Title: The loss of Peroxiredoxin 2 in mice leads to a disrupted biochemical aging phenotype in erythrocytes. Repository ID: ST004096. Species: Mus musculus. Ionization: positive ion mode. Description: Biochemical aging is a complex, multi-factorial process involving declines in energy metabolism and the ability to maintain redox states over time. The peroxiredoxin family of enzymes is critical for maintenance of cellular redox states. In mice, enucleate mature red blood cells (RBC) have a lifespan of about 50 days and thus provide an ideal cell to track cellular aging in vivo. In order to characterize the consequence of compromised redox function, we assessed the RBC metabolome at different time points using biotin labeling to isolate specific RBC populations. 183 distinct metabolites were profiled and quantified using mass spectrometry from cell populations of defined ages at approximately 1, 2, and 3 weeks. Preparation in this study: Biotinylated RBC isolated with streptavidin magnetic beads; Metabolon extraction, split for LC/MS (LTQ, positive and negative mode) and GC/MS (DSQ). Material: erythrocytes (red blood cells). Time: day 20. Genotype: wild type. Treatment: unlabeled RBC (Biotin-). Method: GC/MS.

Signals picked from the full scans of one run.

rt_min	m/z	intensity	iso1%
3.63	187.2	6.1e4	-
3.63	79.0	9.5e4	-
3.63	104.4	6.7e4	-
3.65	93.0	6.2e4	-
3.65	145.2	1.2e5	-
3.65	54.2	8.0e4	-
3.65	56.1	2.6e5	-
3.66	70.1	2.6e5	-
3.66	57.1	2.3e5	-
3.66	117.2	1.3e5	-
3.66	172.3	9.1e4	-
3.67	100.1	2.2e5	-
3.67	173.2	2.0e5	-
3.67	102.2	1.4e5	-
3.67	128.0	1.3e5	-
3.67	84.1	9.4e4	-
3.67	127.3	9.4e4	-
3.67	101.1	8.6e4	-
3.67	114.1	8.5e4	-
3.67	156.1	7.8e4	-
3.67	142.3	7.0e4	-
3.67	170.1	1.2e5	-
3.69	193.1	2.4e5	-
3.69	105.1	1.7e5	-
3.69	278.7	1.0e5	-
3.70	86.2	1.6e5	-
3.70	280.0	1.2e5	-
3.70	194.2	6.9e4	-
3.71	218.3	3.0e5	-
3.71	176.1	2.6e5	-
3.71	117.1	2.4e5	-
3.71	174.0	2.4e5	-
3.71	115.0	2.3e5	-
3.71	217.3	1.5e5	-
3.71	83.1	1.5e5	-
3.71	96.0	1.1e5	-
3.71	247.1	1.0e5	29
3.71	85.1	7.7e4	-
3.71	51.1	6.7e4	-
3.71	208.1	2.8e5	-
3.71	130.7	2.6e5	-
3.71	71.1	2.4e5	-
3.71	119.0	2.3e5	-
3.71	102.9	1.9e5	-
3.71	204.2	1.7e5	-
3.71	95.0	1.7e5	-
3.71	209.1	1.7e5	15
3.71	116.1	1.3e5	-
3.71	261.2	1.3e5	-
3.71	101.0	1.2e5	-
3.71	173.2	7.9e4	-
3.71	118.0	7.5e4	-
3.71	120.8	6.4e4	-
3.71	103.9	6.4e4	-
3.71	163.0	6.2e4	-
3.71	161.0	6.2e4	-
3.71	112.9	6.1e4	-
3.72	204.6	1.8e5	-
3.72	145.4	1.3e5	-
3.72	114.1	7.3e4	-
3.73	100.3	6.8e4	-
3.74	96.4	6.6e4	-
3.75	146.4	2.2e5	-
3.75	187.6	1.6e5	-
3.76	103.1	7.3e4	-
3.77	66.3	8.0e4	-
3.78	280.8	1.5e5	-
3.78	105.1	8.7e4	-
3.78	145.6	7.1e4	-
3.78	79.1	6.0e4	-
3.79	119.4	9.6e4	-
3.79	143.3	8.4e4	-
3.80	146.0	8.2e4	-
3.80	100.3	6.8e4	-
3.80	206.1	1.2e5	-
3.81	78.2	8.3e4	-
3.82	189.2	9.9e4	-
3.82	124.9	6.4e4	-
3.83	116.1	1.5e5	-
3.83	190.1	7.5e4	-
3.83	249.0	6.9e4	-
3.84	146.6	1.8e5	-
3.84	193.1	1.1e5	-
3.84	283.2	7.4e4	-
3.85	117.1	7.1e4	-
3.86	156.1	9.8e4	-
3.86	114.2	6.4e4	-
3.86	249.2	6.0e4	-
3.86	131.2	7.6e4	-
3.87	170.1	8.6e4	-
3.87	198.2	1.9e5	-
3.87	85.2	1.9e5	-
3.87	169.1	1.6e5	-
3.88	78.0	2.0e5	-
3.88	70.0	1.6e5	-
3.88	55.1	1.4e5	-
3.88	209.1	1.1e5	-
3.88	190.3	1.1e5	-
3.88	96.0	9.4e4	-
3.88	84.1	8.2e4	-
